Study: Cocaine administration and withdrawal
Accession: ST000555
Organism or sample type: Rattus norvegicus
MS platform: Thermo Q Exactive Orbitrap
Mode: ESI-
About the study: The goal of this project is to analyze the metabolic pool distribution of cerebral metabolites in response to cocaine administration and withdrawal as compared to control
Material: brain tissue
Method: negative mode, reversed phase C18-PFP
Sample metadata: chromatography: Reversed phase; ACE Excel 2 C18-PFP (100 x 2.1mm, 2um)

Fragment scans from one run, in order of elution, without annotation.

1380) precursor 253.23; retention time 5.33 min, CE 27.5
82.88, 1
235.31, 12
236.27, 3
253.23, 100

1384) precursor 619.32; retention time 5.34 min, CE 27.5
222.99, 3
241.03, 34
259.23, 10
303.27, 100
304.26, 18
314.99, 50
316.16, 5
439.13, 68
440.26, 12
457.21, 2

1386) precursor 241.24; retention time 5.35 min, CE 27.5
223.13, 6
224.15, 1
241.18, 100

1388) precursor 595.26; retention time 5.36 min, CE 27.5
222.99, 4
240.92, 42
242.10, 2
279.18, 100
280.31, 11
315.00, 42
316.22, 3
415.25, 73
416.27, 11

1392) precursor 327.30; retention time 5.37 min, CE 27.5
191.10, 8
229.24, 3
283.24, 100

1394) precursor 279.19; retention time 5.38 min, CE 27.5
243.20, 2
259.23, 5
261.16, 100
262.23, 12
279.30, 3

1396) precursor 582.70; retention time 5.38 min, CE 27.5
279.19, 100
280.32, 21
403.30, 2

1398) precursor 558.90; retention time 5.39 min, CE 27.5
279.30, 9
297.37, 4
353.41, 2
427.44, 100
428.39, 15
513.71, 3
539.36, 2

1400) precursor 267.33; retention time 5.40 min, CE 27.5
84.00, 2
95.32, 2
169.21, 2
235.18, 2
248.59, 4
249.29, 60
250.37, 7
267.30, 100

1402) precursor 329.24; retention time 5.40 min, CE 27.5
231.20, 8
251.18, 2
285.26, 100
286.37, 6
311.38, 6

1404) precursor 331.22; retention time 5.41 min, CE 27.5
231.15, 3
232.23, 6
252.27, 3
285.55, 14
286.27, 100
287.26, 10
312.39, 8
313.30, 66
314.24, 14
331.27, 5

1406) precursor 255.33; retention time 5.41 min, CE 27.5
237.12, 11
238.29, 1
255.18, 100

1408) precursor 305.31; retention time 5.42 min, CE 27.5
207.20, 4
261.23, 100
262.36, 5
285.28, 4
286.46, 2
287.25, 34
288.36, 4
303.33, 6

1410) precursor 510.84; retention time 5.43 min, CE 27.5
153.00, 23
189.11, 7
212.81, 6
227.19, 92
245.26, 6
255.07, 6
266.24, 8
281.37, 56
282.73, 22
283.34, 28
284.44, 11
309.39, 10
324.40, 22
345.30, 6
361.98, 21
368.91, 23
379.38, 26
417.12, 22
418.89, 15
424.18, 65
429.30, 35
440.34, 18
451.09, 7
453.47, 9
454.48, 19
465.44, 7
467.42, 50
477.43, 10
478.45, 9
479.30, 22
480.60, 21
482.25, 31
483.53, 17
484.20, 12
493.41, 10
496.04, 100

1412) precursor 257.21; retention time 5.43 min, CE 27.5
216.13, 3
236.23, 2
238.12, 100
239.09, 8
257.31, 85

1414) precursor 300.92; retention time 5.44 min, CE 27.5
177.28, 5
183.04, 4
203.19, 40
216.10, 5
217.02, 17
218.98, 7
226.24, 8
233.00, 5
237.56, 4
239.57, 6
241.04, 10
242.01, 8
243.05, 18
245.00, 6
253.01, 4
254.21, 26
257.32, 79
258.12, 3
259.93, 17
269.05, 14
271.25, 9
272.23, 23
273.03, 65
273.84, 10
280.04, 17
282.70, 100
283.88, 3
285.04, 36
286.08, 7
287.16, 4
295.29, 5
296.17, 4
297.26, 3
298.41, 17
299.19, 12
301.21, 65

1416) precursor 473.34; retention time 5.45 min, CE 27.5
205.18, 68
206.23, 9
267.16, 20
268.23, 2
401.26, 3
416.34, 4
443.29, 12
444.30, 4
457.28, 80
458.37, 64
459.43, 12
473.37, 100

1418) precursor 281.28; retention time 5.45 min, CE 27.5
111.02, 2
245.34, 2
261.18, 7
262.57, 2
263.21, 80
264.21, 17
281.25, 100

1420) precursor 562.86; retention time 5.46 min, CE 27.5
206.09, 23
257.02, 9
279.62, 9
281.22, 15
282.33, 8
297.46, 47
325.39, 43
336.32, 14
338.13, 10
352.40, 25
362.11, 11
365.43, 10
379.27, 17
392.85, 8
414.37, 14
427.55, 24
428.63, 17
429.43, 100
430.39, 52
431.44, 25
437.18, 12
440.24, 19
448.72, 15
460.13, 7
483.58, 17
500.97, 47
504.56, 11
505.22, 13
506.10, 26
518.39, 13
519.52, 29
520.36, 10
533.74, 34
544.59, 13
545.70, 21
547.90, 9

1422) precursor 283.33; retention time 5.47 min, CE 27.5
150.20, 3
264.14, 100
265.19, 5
283.10, 6

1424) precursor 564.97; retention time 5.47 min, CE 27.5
281.37, 100
282.32, 11

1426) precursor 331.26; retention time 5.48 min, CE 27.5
233.20, 4
287.26, 25
288.27, 2
313.28, 100
314.29, 24
331.27, 5

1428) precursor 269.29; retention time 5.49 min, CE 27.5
241.01, 8
251.34, 32
252.29, 5
269.27, 100

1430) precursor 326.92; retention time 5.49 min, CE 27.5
182.92, 13
183.96, 17
185.11, 14
186.03, 2
201.16, 3
215.35, 2
226.17, 5
228.39, 3
249.36, 3
261.90, 2
264.85, 4
268.22, 3
269.33, 2
280.42, 2
281.20, 6
282.19, 8
283.24, 8
286.19, 3
291.37, 6
295.25, 4
296.31, 3
297.50, 3
298.14, 5
299.20, 7
300.06, 3
306.87, 3
307.49, 3
308.56, 14
309.28, 100
310.92, 5
312.37, 3
313.16, 3
327.25, 12

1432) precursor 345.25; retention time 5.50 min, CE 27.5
313.28, 100
314.28, 18
331.34, 5

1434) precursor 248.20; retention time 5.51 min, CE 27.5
174.07, 7
205.16, 13
230.11, 100
231.15, 12
233.06, 2
248.15, 6

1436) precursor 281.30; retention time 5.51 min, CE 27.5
97.08, 3
263.16, 100
264.25, 21
281.33, 39

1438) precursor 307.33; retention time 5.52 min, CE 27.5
233.30, 2
247.04, 2
271.20, 6
289.24, 100
290.28, 25
307.26, 2

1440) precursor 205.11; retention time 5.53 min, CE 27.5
189.05, 5
190.26, 1
205.07, 100

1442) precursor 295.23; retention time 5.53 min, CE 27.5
96.95, 4
154.96, 3
166.86, 3
169.14, 7
177.27, 4
183.05, 4
188.97, 36
203.14, 5
207.03, 4
211.07, 11
221.08, 3
222.23, 8
223.39, 3
225.27, 11
235.99, 2
237.10, 26
239.23, 3
241.33, 8
249.34, 3
250.46, 5
251.27, 3
253.32, 3
263.27, 3
266.16, 9
267.37, 8
268.24, 4
274.01, 3
277.22, 100
278.29, 14
279.16, 10
280.19, 9
281.27, 10
282.16, 12
291.31, 5
293.38, 9
295.35, 37

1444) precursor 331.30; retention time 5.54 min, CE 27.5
313.37, 100
314.29, 20
331.31, 5

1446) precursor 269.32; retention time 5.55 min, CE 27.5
110.94, 3
121.14, 2
135.11, 2
137.92, 2
145.94, 2
153.07, 2
154.78, 2
169.02, 2
171.06, 2
179.19, 3
180.20, 2
191.95, 3
197.35, 3
207.06, 4
209.39, 5
211.93, 4
220.98, 4
221.96, 2
224.13, 3
225.12, 9
225.97, 3
227.07, 3
228.90, 3
236.70, 10
239.87, 2
241.29, 3
242.25, 2
251.08, 65
252.09, 5
253.12, 2
254.19, 5
255.38, 2
269.28, 100

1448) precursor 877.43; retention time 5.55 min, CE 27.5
311.27, 5
536.63, 5
557.59, 9
680.59, 3
698.38, 4
715.58, 5
728.67, 100
729.66, 46
730.74, 4
741.61, 13
742.88, 11
743.76, 24
744.77, 6
745.70, 2
754.68, 14
755.67, 10
796.03, 18
797.03, 5
798.78, 2
799.99, 2
800.63, 4
813.74, 5
814.79, 4
815.72, 2
855.92, 11
856.74, 10

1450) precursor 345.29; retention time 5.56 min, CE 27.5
313.33, 100
314.27, 19
331.28, 5

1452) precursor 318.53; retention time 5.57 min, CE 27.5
255.51, 2
259.42, 2
273.20, 11
274.23, 2
275.02, 2
285.25, 9
285.95, 3
297.48, 14
298.50, 100
299.53, 23
304.40, 5
318.58, 17

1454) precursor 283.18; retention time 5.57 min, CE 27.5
83.24, 2
107.13, 4
109.21, 7
109.92, 2
121.02, 2
135.00, 7
141.12, 2
144.90, 2
154.96, 2
159.04, 3
160.90, 3
162.77, 5
174.08, 11
183.46, 4
187.16, 4
198.98, 6
203.08, 2
220.99, 4
226.03, 3
255.20, 2
264.63, 8
265.26, 86
266.28, 10
278.05, 3
283.29, 100

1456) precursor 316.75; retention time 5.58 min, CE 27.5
217.08, 5
296.49, 8
297.47, 100
298.22, 2

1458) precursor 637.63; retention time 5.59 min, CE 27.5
295.06, 4
316.85, 3
317.49, 81
318.43, 100
319.56, 3
331.32, 4
333.23, 3
354.43, 4
379.49, 3
418.53, 3
504.75, 4
505.40, 31
506.28, 27
592.50, 2
604.56, 4
606.76, 9
637.77, 3

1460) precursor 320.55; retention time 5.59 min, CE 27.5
191.14, 5
299.34, 100
300.54, 10
301.42, 7

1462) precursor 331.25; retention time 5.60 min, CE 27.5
313.29, 100
314.30, 16
331.20, 3
